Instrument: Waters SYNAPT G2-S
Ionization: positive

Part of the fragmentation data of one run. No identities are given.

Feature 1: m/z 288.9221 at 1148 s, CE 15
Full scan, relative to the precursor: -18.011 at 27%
m/z  intensidade
129.861  0.35
134.939  0.45
145.004  0.63
156.886  0.45
158.931  0.63
159.027  0.48
179.041  0.61
179.814  0.43
184.887  0.50
186.914  0.45
192.866  0.56
206.901  0.37
209.869  0.35
211.868  0.41
212.868  0.56
213.015  0.63
217.853  0.48
217.988  0.45
218.889  0.50
232.826  1.00
232.833  0.20
238.097  0.45
247.900  0.63
252.776  0.52
252.905  0.39
258.159  0.37
261.916  0.36

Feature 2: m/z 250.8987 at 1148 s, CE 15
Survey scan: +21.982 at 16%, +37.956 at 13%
m/z  intensidade
111.947  0.19
128.895  0.27
130.893  0.22
132.905  0.18
134.910  0.20
139.119  0.20
152.909  0.24
154.894  0.20
167.917  1.00
182.933  0.55
183.921  0.20
186.912  0.22

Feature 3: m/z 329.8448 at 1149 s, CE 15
m/z  intensidade
102.059  0.31
118.983  0.47
183.080  0.32
189.929  0.38
197.837  0.31
197.862  0.27
213.830  0.25
213.938  0.25
214.885  0.35
217.841  1.00
232.829  0.82
233.839  0.25
238.890  0.35
247.834  0.32
249.824  0.38
249.838  0.41
250.836  0.63
266.838  0.24
267.836  0.47
268.869  0.25
270.165  0.24
270.856  0.54
272.841  0.27
287.849  0.36
288.848  0.28
290.857  0.28
291.840  0.28
308.256  0.26

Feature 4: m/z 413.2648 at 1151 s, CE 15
m/z  intensidade
110.061  0.32
135.002  0.45
160.882  0.38
187.828  0.32
194.881  0.45
210.844  0.30
222.933  0.34
230.918  0.75
241.932  0.32
248.772  0.61
251.798  0.40
265.811  0.65
266.813  0.48
277.772  0.31
278.777  0.41
281.866  0.32
282.799  0.35
283.817  1.00
288.796  0.44
289.770  0.35
290.756  0.32
297.141  0.34
301.141  0.90
302.819  0.35
309.797  0.64
355.771  0.43
366.759  0.61
396.771  0.40

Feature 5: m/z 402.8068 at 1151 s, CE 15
m/z  intensidade
147.001  0.42
185.033  0.35
189.980  0.35
199.797  0.50
204.084  0.44
216.857  0.34
222.847  0.33
238.872  0.31
249.824  0.31
251.804  0.50
252.821  0.41
264.795  0.52
264.803  1.00
276.829  0.41
279.804  0.31
280.864  0.30
282.806  0.65
283.981  0.42
284.792  0.61
311.797  0.35
313.806  0.46
316.812  0.58
322.868  0.29
326.799  0.44
350.679  0.29
361.779  0.29
366.749  0.38
385.962  0.38

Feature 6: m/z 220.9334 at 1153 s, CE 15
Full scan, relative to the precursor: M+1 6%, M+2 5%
m/z  intensidade
123.057  0.79
133.912  1.00
146.842  0.67
150.916  0.62
182.225  0.47
200.807  0.44

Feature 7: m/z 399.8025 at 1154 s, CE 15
m/z  intensidade
127.863  0.38
162.861  0.64
169.868  0.45
190.888  0.45
198.829  0.43
204.902  0.43
232.827  0.40
238.839  0.96
240.876  0.40
243.124  0.38
249.823  0.45
249.835  0.57
250.829  0.42
259.863  0.55
262.806  0.49
264.789  0.64
264.799  0.49
271.815  0.43
277.833  0.38
288.762  0.70
297.832  1.00
314.875  0.43
321.871  0.43
322.789  0.40
325.802  0.55
327.803  0.58
347.789  0.55
359.112  0.40

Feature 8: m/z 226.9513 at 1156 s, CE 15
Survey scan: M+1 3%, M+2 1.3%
m/z  intensidade
210.786  1.00

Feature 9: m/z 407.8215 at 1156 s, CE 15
m/z  intensidade
128.875  0.33
132.909  0.51
143.076  0.42
159.876  0.35
172.859  0.82
206.028  0.36
217.876  0.38
220.850  0.39
226.909  0.35
232.815  0.72
244.813  0.43
245.821  0.35
257.790  0.44
264.799  1.00
264.878  0.44
265.832  0.51
270.868  0.62
273.820  0.49
275.830  0.43
298.802  0.65
300.757  0.39
300.842  0.36
317.939  0.39
321.793  0.43
325.792  0.42
326.803  0.40
347.830  0.71
348.774  0.57

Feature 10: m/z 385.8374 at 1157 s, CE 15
m/z  intensidade
137.978  0.82
188.936  0.67
196.034  0.42
204.895  0.36
210.839  0.47
232.880  0.42
252.904  0.54
257.858  0.75
264.799  0.42
265.799  1.00
265.835  0.36
270.091  0.40
270.794  0.65
282.814  0.74
284.812  0.64
286.779  0.51
290.801  0.42
296.858  0.58
301.911  0.60
309.810  0.69
320.833  0.42
322.805  0.38
324.834  0.42
326.862  0.45
329.805  0.47
330.768  0.58
334.812  0.47
350.788  0.45

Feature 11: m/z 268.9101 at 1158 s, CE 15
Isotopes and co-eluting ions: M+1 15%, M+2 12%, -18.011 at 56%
m/z  intensidade
129.149  0.35
133.911  0.63
139.084  0.63
162.833  0.74
171.862  0.50
188.923  0.43
189.870  0.33
192.867  0.41
202.895  0.46
206.898  0.35
209.867  0.72
210.885  0.46
210.965  0.41
227.883  0.48
228.892  1.00
242.111  0.83
249.872  0.43

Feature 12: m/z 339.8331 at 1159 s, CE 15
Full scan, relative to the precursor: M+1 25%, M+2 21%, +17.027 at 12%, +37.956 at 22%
m/z  intensidade
116.943  0.44
122.985  1.00
127.884  0.33
136.876  0.47
144.131  0.49
162.908  0.49
165.015  0.72
167.081  0.82
171.857  0.46
172.870  0.86
187.856  0.37
192.838  0.42
194.843  0.51
202.828  0.44
204.830  0.33
204.840  0.44
205.843  0.40
207.807  0.35
214.830  0.39
223.846  0.61
235.049  0.47
249.820  0.44
250.841  0.49
255.843  0.37
273.300  0.47
278.829  0.46
282.880  0.82
284.798  0.51

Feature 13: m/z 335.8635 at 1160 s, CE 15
m/z  intensidade
116.931  0.36
132.906  1.00
136.060  0.37
140.962  0.63
151.921  0.90
152.896  0.67
157.981  0.49
163.910  0.37
172.870  0.27
177.831  0.40
188.836  0.47
194.087  0.32
195.838  0.32
205.845  0.38
206.847  0.37
206.905  0.30
208.850  0.53
217.843  0.31
224.912  0.62
225.056  0.30
225.899  0.52
226.029  0.74
229.084  0.42
231.871  0.33
251.870  0.38
268.851  0.30
274.856  0.30
279.832  0.32

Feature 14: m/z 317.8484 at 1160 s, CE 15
m/z  intensidade
129.903  0.42
136.041  0.39
156.924  0.45
172.857  1.00
196.846  0.46
199.895  0.22
206.905  0.28
215.827  0.22
224.903  0.65
236.875  0.22
248.833  0.23
254.899  0.29
255.823  0.25
256.844  0.32
258.826  0.45
261.852  0.22
264.030  0.22
264.871  0.33
272.816  0.28
274.816  0.49
276.857  0.20
276.890  0.22
278.846  0.65
301.091  0.25
301.875  0.20
307.105  0.39

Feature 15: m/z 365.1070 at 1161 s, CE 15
m/z  intensidade
134.945  0.77
136.060  0.64
153.890  0.60
200.927  0.49
209.869  0.47
212.843  0.51
222.083  0.64
229.858  0.47
233.777  0.53
239.300  0.49
247.835  0.49
247.845  1.00
255.842  0.49
258.997  0.49
268.801  0.55
284.955  0.94
286.790  0.66
289.835  0.73
289.844  0.48
302.811  0.72
303.805  0.77
303.817  0.66
306.851  0.77
318.235  0.60
318.840  0.49
318.852  0.75
320.855  0.96
339.085  0.49

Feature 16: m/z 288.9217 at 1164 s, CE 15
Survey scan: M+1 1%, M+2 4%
m/z  intensidade
110.978  0.51
117.934  0.39
144.872  0.41
153.111  0.34
170.864  0.59
171.868  0.78
172.861  0.39
181.950  0.37
183.103  1.00
192.871  0.37
193.890  0.49
194.870  0.59
196.875  0.56
210.871  0.36
211.863  0.68
211.875  0.37
212.872  0.54
214.862  0.96
214.869  0.18
228.097  0.54
232.832  0.83
251.905  0.90
253.898  0.39
265.071  0.63

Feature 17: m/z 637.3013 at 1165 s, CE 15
m/z  intensidade
181.068  0.51
181.990  0.75
301.212  0.44
318.937  0.40
332.837  1.00
343.842  0.71
344.753  0.49
350.824  0.49
393.091  0.42
416.728  0.40
438.762  0.49
439.195  0.71
444.767  0.64
456.807  0.53
459.709  0.42
461.730  0.55
474.866  0.87
483.672  0.44
483.758  0.53
487.728  0.58
505.706  0.85
506.025  0.87
535.674  0.64
551.670  0.49
554.676  0.40
560.251  0.42
581.239  0.95
608.521  0.82

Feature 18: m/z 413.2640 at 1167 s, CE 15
m/z  intensidade
136.931  0.55
140.960  0.64
149.163  0.47
204.835  0.78
222.845  0.41
229.938  0.51
244.766  0.58
252.828  0.45
256.849  0.69
257.818  0.64
258.830  0.50
260.774  0.51
265.805  0.62
265.814  0.84
279.867  0.43
283.792  0.42
283.822  0.43
288.765  0.45
295.800  0.54
300.812  0.68
306.778  0.45
311.841  1.00
329.814  0.86
355.759  0.50
355.801  0.95
361.663  0.47
376.006  0.42
386.809  0.43

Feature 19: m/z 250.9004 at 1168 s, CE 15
m/z  intensidade
112.041  0.50
132.904  0.44
140.944  0.44
148.908  0.53
178.905  0.56
192.901  1.00
214.834  0.79
222.977  0.82
224.946  0.65

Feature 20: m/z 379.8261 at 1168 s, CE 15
m/z  intensidade
171.885  1.00
173.871  0.57
177.874  0.62
188.882  0.50
190.900  0.55
200.825  0.86
227.819  0.55
232.908  0.50
237.073  0.88
243.781  0.83
260.829  0.62
267.939  0.83
274.823  0.83
289.687  0.50
291.805  0.74
296.824  0.74
302.185  0.57
302.239  0.71
307.861  0.55
317.853  0.93
318.793  0.50
321.289  1.00
322.793  0.81
324.224  0.60
334.817  0.76
334.984  0.52
342.205  0.55
342.873  0.88

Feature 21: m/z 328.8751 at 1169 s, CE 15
m/z  intensidade
120.955  0.13
132.954  0.19
172.870  0.14
186.920  0.13
199.831  0.28
217.837  0.16
226.893  0.18
232.832  0.44
232.887  0.13
233.841  0.17
233.855  0.19
234.975  0.29
235.837  0.12
241.850  0.12
242.876  0.21
247.836  0.20
249.838  0.16
250.816  0.38
254.844  0.14
254.939  0.17
262.865  0.19
263.812  0.13
266.321  0.15
269.840  0.51
269.986  0.20
271.168  0.36
287.848  1.00
292.907  0.14

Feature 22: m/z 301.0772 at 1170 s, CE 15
m/z  intensidade
107.989  0.62
128.874  0.51
129.878  0.52
139.864  0.24
144.868  0.52
159.842  0.25
161.997  1.00
172.859  0.24
177.064  0.44
190.855  0.24
192.871  0.30
193.892  0.46
195.879  0.51
204.968  0.41
207.875  0.30
211.875  0.30
212.874  0.65
215.148  0.29
220.931  0.60
227.791  0.81
227.884  0.33
237.032  0.65
237.094  0.25
250.902  0.38
258.865  0.29
259.083  0.35
263.854  0.44
278.837  0.27

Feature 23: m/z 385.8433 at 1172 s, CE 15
m/z  intensidade
105.069  1.00
114.919  0.43
121.029  0.44
141.918  0.67
151.111  0.56
165.070  0.43
173.837  0.50
175.015  0.59
184.119  0.70
186.055  0.96
213.038  0.80
237.843  0.48
254.952  0.52
256.847  0.43
256.854  0.73
258.797  0.52
265.184  0.52
271.796  0.48
279.047  0.44
281.789  0.44
289.859  0.91
299.792  0.48
304.798  0.59
321.828  0.63
325.808  0.74
326.850  0.52
331.129  0.56
377.465  0.59

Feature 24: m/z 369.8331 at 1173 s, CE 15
m/z  intensidade
139.087  0.31
188.915  0.29
214.850  0.35
218.869  0.44
224.801  0.26
234.867  1.00
235.837  0.31
236.833  0.43
238.872  0.26
239.053  0.81
242.844  0.28
244.794  0.40
245.010  0.43
251.839  0.46
253.082  0.31
259.854  0.42
265.819  0.53
268.806  0.38
269.037  0.29
272.872  0.40
294.811  0.26
298.794  0.26
309.832  0.29
312.854  0.79
325.863  0.47
336.958  0.36
342.838  0.29
355.074  0.36

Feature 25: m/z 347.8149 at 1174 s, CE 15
m/z  intensidade
136.061  0.33
136.066  0.19
169.847  0.10
183.825  0.14
199.193  0.11
202.939  0.11
204.833  1.00
204.924  0.10
205.839  0.13
209.873  0.19
210.827  0.13
212.818  0.14
212.829  0.13
222.842  0.18
239.842  0.12
248.830  0.31
249.828  0.18
254.844  0.15
256.792  0.10
258.830  0.10
266.833  0.22
287.848  0.12
293.820  0.10
307.864  0.10
309.794  0.10
310.801  0.10
314.870  0.13
333.816  0.13

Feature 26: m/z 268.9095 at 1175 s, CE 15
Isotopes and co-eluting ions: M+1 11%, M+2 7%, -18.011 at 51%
m/z  intensidade
116.932  0.34
116.945  0.37
129.094  0.24
131.921  0.21
132.903  0.21
138.966  0.29
149.907  0.20
151.861  0.63
156.890  0.51
175.793  0.31
180.909  0.31
187.885  0.37
192.868  1.00
207.142  0.31
208.885  0.33
209.870  0.21
210.872  0.49
210.881  0.48
212.862  0.26
231.869  0.20
233.858  0.29

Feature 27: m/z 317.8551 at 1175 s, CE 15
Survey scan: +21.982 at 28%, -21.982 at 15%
m/z  intensidade
118.066  0.64
125.947  0.56
128.893  0.46
132.907  0.90
136.067  0.46
149.037  0.44
149.922  0.40
165.977  0.66
193.845  0.62
202.990  0.84
205.835  0.40
206.835  0.46
206.903  0.46
210.863  1.00
228.798  0.40
233.835  0.74
236.256  0.64
238.886  0.46
252.876  0.40
254.845  0.74
254.878  0.80
256.829  0.44
258.872  0.48
263.881  0.56
278.899  0.66
286.322  0.94
289.917  0.42
300.811  0.72

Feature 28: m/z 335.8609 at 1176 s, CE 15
m/z  intensidade
132.904  0.58
146.990  0.45
162.909  0.36
163.911  0.37
168.955  0.55
172.867  0.37
186.915  0.67
188.840  1.00
190.855  0.38
195.823  0.36
204.837  0.41
206.871  0.81
210.032  0.38
220.954  0.44
229.875  0.39
236.217  0.34
239.851  0.52
248.867  0.42
250.844  0.33
252.842  0.48
254.848  0.34
255.853  0.38
264.867  0.56
269.881  0.41
276.857  0.38
277.843  0.36
286.792  0.55
293.165  0.50

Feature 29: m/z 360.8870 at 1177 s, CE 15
m/z  intensidade
156.137  0.32
167.982  1.00
168.867  0.28
197.843  0.60
206.899  0.84
212.069  0.40
218.899  0.36
220.850  0.35
233.859  0.34
238.890  0.44
244.816  0.35
246.890  0.32
248.878  0.44
250.868  0.46
252.853  0.54
252.870  0.48
266.292  0.30
266.905  0.39
266.995  0.35
275.796  0.29
277.823  0.43
278.855  0.52
293.834  0.60
304.892  0.29
323.840  0.35
341.831  0.31
342.809  0.49
351.291  0.43

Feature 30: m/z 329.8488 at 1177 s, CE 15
m/z  intensidade
116.935  0.33
150.077  0.36
150.916  0.73
158.928  0.56
195.832  0.36
196.885  0.63
207.829  0.74
214.921  0.45
217.844  0.40
224.830  0.33
227.885  0.37
249.830  1.00
250.839  0.41
253.238  0.53
256.844  0.48
259.820  0.36
267.835  0.44
270.849  0.47
272.851  0.58
286.842  0.42
288.847  0.48
288.866  0.45
289.844  0.45
290.860  0.37
295.816  0.37
306.877  0.40
313.833  0.44
327.343  0.52

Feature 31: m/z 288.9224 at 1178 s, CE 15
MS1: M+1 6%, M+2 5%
m/z  intensidade
129.882  0.40
130.901  0.23
131.148  0.26
133.902  1.00
144.863  0.30
165.054  0.31
167.851  0.22
172.863  0.28
173.868  0.24
182.883  0.43
186.117  0.73
189.869  0.30
203.836  0.27
204.832  0.29
209.885  0.30
210.878  0.23
211.871  0.76
212.840  0.23
212.870  0.92
218.860  0.35
229.845  0.22
229.874  0.50
230.875  0.43
231.874  0.26
236.870  0.27
250.915  0.27
255.881  0.43
271.899  0.30

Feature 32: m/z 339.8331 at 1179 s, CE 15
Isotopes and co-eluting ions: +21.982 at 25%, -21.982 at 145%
m/z  intensidade
120.004  0.67
133.913  0.28
140.920  0.41
154.934  0.75
169.860  0.29
180.928  0.59
189.850  0.81
195.823  0.40
203.051  0.32
206.875  0.36
212.847  0.32
220.825  1.00
228.750  0.36
233.834  0.46
233.862  0.40
235.110  0.29
252.845  0.38
254.841  0.32
264.806  0.27
265.896  0.41
265.906  0.35
270.197  0.29
276.793  0.38
276.828  0.29
277.854  0.62
278.954  0.33
279.088  0.32
295.836  0.29

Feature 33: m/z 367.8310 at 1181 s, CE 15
m/z  intensidade
106.074  0.33
130.903  0.51
143.858  0.28
164.163  0.35
177.984  0.57
190.960  0.28
218.838  0.26
220.788  0.26
222.847  0.35
237.878  0.38
240.859  0.26
245.224  0.32
249.848  0.25
251.071  0.38
251.852  0.43
263.303  0.40
265.087  0.43
267.845  0.35
270.046  0.60
273.764  0.26
274.847  0.26
276.796  1.00
276.812  0.26
287.856  0.78
289.844  0.71
290.958  0.26
298.853  0.29
301.843  0.28

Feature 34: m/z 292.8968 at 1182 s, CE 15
m/z  intensidade
116.932  0.40
138.903  0.29
144.912  0.46
158.908  0.60
163.934  0.42
167.839  0.29
169.873  0.29
175.987  0.92
182.930  0.56
188.864  0.69
192.871  0.31
200.939  0.33
205.845  0.56
209.874  0.62
217.904  0.60
219.828  0.37
219.893  0.35
220.879  0.46
222.845  0.46
223.830  0.35
224.915  0.42
226.899  1.00
227.888  0.38
230.851  0.98
231.030  0.52
232.827  0.35
235.899  0.54
252.839  0.38

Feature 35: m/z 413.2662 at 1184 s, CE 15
m/z  intensidade
122.061  0.46
136.062  0.53
146.974  0.48
162.942  0.50
189.017  0.77
197.024  0.50
203.909  0.65
205.838  0.54
205.847  0.62
208.942  0.50
260.781  0.73
267.810  1.00
270.839  0.73
277.932  0.54
279.848  0.54
283.814  0.54
283.822  0.48
285.805  0.88
309.771  0.60
313.812  0.56
321.866  0.90
322.798  0.79
327.760  0.50
327.805  0.75
355.762  0.79
355.807  0.49
370.239  0.77
413.271  0.64

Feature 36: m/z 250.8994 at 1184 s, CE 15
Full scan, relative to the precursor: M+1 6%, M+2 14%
m/z  intensidade
148.906  0.64
149.907  1.00
167.914  0.83
180.075  0.44
181.050  0.39
198.142  0.50

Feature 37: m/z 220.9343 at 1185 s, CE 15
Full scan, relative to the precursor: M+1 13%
m/z  intensidade
111.890  0.54
143.860  0.50
156.102  1.00
204.831  0.79

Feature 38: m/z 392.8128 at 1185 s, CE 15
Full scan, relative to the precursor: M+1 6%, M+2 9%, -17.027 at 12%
m/z  intensidade
123.972  0.58
144.928  0.39
156.892  0.35
180.911  0.40
194.009  0.35
197.930  0.40
198.838  0.89
204.827  0.58
206.903  0.45
214.838  0.47
228.842  0.37
242.801  1.00
245.052  0.42
260.792  0.93
262.836  0.50
262.861  0.50
271.884  0.45
272.977  0.95
278.800  0.42
281.844  0.45
284.894  0.52
288.791  0.73
289.826  0.47
303.116  0.39
307.864  0.50
312.808  0.37
366.819  0.63
376.898  0.85

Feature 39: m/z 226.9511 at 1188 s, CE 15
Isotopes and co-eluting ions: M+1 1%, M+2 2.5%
m/z  intensidade
114.919  1.00
130.911  0.68
132.904  0.68

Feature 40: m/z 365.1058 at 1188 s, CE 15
m/z  intensidade
103.123  0.63
120.003  1.00
127.127  0.70
128.993  0.55
144.932  0.29
150.808  0.64
152.056  0.71
164.948  0.42
186.914  0.33
187.860  0.41
189.807  0.40
199.881  0.36
203.053  0.40
203.842  0.29
231.244  0.41
234.085  0.33
235.879  0.33
240.877  0.47
244.820  0.37
247.288  0.36
254.049  0.45
257.859  0.47
276.804  0.41
280.796  0.41
283.796  0.40
285.822  0.36
286.782  0.38
345.808  0.42

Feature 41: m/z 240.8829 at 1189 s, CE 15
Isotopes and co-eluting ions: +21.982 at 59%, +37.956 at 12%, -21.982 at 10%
m/z  intensidade
133.903  0.58
176.909  0.29
184.886  0.92
197.890  0.38
222.920  1.00

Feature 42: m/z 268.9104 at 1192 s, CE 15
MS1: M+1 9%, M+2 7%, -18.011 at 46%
m/z  intensidade
122.947  0.27
132.904  0.22
134.017  0.39
139.883  1.00
177.970  0.19
184.884  0.25
190.246  0.20
192.870  0.31
196.955  0.25
209.875  0.51
210.875  0.24
211.887  0.71
212.875  0.25
228.892  0.28
233.208  0.45

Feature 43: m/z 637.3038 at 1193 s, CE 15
m/z  intensidade
104.866  1.00
246.947  0.57
364.039  0.60
370.796  0.43
376.752  0.45
388.816  0.60
388.933  0.49
389.717  0.66
414.149  0.57
431.781  0.47
458.822  0.58
466.518  0.64
480.756  0.49
502.731  0.64
506.782  0.68
514.734  0.49
526.786  0.64
530.210  0.53
549.721  0.51
558.647  0.43
561.714  0.82
570.686  0.45
576.365  0.45
580.127  0.77
591.665  0.47
602.935  0.57
620.659  0.62
633.009  0.51

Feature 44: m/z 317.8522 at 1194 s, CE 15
m/z  intensidade
126.899  0.39
128.909  0.37
136.062  0.90
139.884  0.46
150.908  0.68
156.890  1.00
161.136  0.51
173.908  0.90
184.889  0.44
190.897  0.61
191.844  0.41
195.943  0.46
196.872  0.44
198.858  0.34
211.843  0.41
213.841  0.56
215.831  0.44
231.881  0.63
234.852  0.63
239.827  0.41
252.835  0.39
256.889  0.80
257.221  0.41
260.245  0.41
262.837  0.51
285.827  0.44

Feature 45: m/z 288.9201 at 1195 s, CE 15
m/z  intensidade
118.158  0.23
132.906  0.51
139.027  0.17
170.868  0.17
172.861  0.17
182.875  0.23
187.940  0.33
194.873  0.34
194.911  0.33
202.886  0.24
204.837  0.30
210.860  0.18
210.873  0.60
211.862  0.43
211.871  0.22
212.869  0.55
213.820  1.00
229.868  0.34
229.879  0.26
230.846  0.20
231.875  0.39
232.877  0.22
234.829  0.53
250.789  0.30
255.841  0.18
262.990  0.20
272.850  0.27
274.883  0.19

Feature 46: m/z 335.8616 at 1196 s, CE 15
m/z  intensidade
119.035  0.27
130.911  0.28
134.901  1.00
144.865  0.39
171.858  0.67
185.856  0.25
188.883  0.26
193.065  0.28
194.821  0.37
197.877  0.28
204.832  0.52
205.842  0.29
206.846  0.35
206.903  0.65
218.847  0.35
227.048  0.26
232.842  0.34
236.822  0.30
236.866  0.27
251.845  0.35
264.910  0.26
265.990  0.33
274.844  0.27
285.858  0.29
298.798  0.35
305.121  0.33
306.031  0.37
317.844  0.34

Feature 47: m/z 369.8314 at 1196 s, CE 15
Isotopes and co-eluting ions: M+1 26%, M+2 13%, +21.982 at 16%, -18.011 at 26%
m/z  intensidade
120.987  0.38
128.866  0.56
144.870  0.36
169.998  0.46
171.843  0.36
187.811  0.46
190.845  0.51
200.027  0.51
203.852  0.48
239.955  0.36
242.059  0.43
243.832  0.38
249.794  0.57
260.792  0.67
260.856  0.44
265.828  0.35
271.871  0.36
276.829  0.63
278.802  0.35
279.826  1.00
281.046  0.78
282.281  0.41
284.854  0.35
294.247  0.41
304.194  0.46
309.839  0.51
311.289  0.81
311.799  0.48

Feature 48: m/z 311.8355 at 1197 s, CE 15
m/z  intensidade
127.886  0.57
159.119  0.43
159.989  0.44
169.842  0.48
171.856  0.57
183.043  0.43
187.832  0.57
193.877  0.61
195.875  0.54
203.868  0.87
204.831  0.44
207.878  0.57
208.871  0.57
209.027  0.52
209.870  0.94
210.874  0.41
211.870  1.00
212.241  0.50
212.991  0.78
229.906  0.61
232.114  0.54
232.851  0.43
233.839  0.43
250.904  0.76
251.821  0.43
255.165  0.72
264.824  0.80
278.866  0.46

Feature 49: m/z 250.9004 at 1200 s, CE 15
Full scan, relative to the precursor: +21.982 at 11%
m/z  intensidade
130.928  0.44
132.903  0.31
139.005  0.33
149.907  0.35
151.923  1.00
158.923  0.43
202.930  0.45

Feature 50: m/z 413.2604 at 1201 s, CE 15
m/z  intensidade
140.963  0.35
144.934  0.54
196.887  0.94
203.865  0.63
204.837  1.00
212.827  0.44
218.892  0.44
248.824  0.59
256.095  0.56
260.804  0.50
261.768  0.41
262.772  0.49
271.122  0.57
272.865  0.47
274.794  0.49
279.836  0.81
283.800  0.79
284.824  0.40
295.851  0.41
304.761  0.79
307.761  0.43
323.793  0.43
329.803  0.47
334.817  0.43
359.788  0.53
371.759  0.65
384.371  0.38
413.264  0.50

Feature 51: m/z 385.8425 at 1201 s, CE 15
m/z  intensidade
110.980  0.40
119.926  0.60
160.059  0.49
197.007  0.89
197.128  0.44
206.821  0.47
213.810  0.42
239.021  0.42
252.903  0.39
254.848  0.62
256.844  0.51
257.852  0.40
266.791  0.46
277.823  0.51
279.828  1.00
279.945  0.47
280.822  0.93
281.829  0.56
295.848  0.49
296.844  0.46
298.839  0.46
298.990  0.42
303.801  0.75
306.282  0.74
326.796  0.47
340.825  0.42
352.841  0.91
367.309  0.67
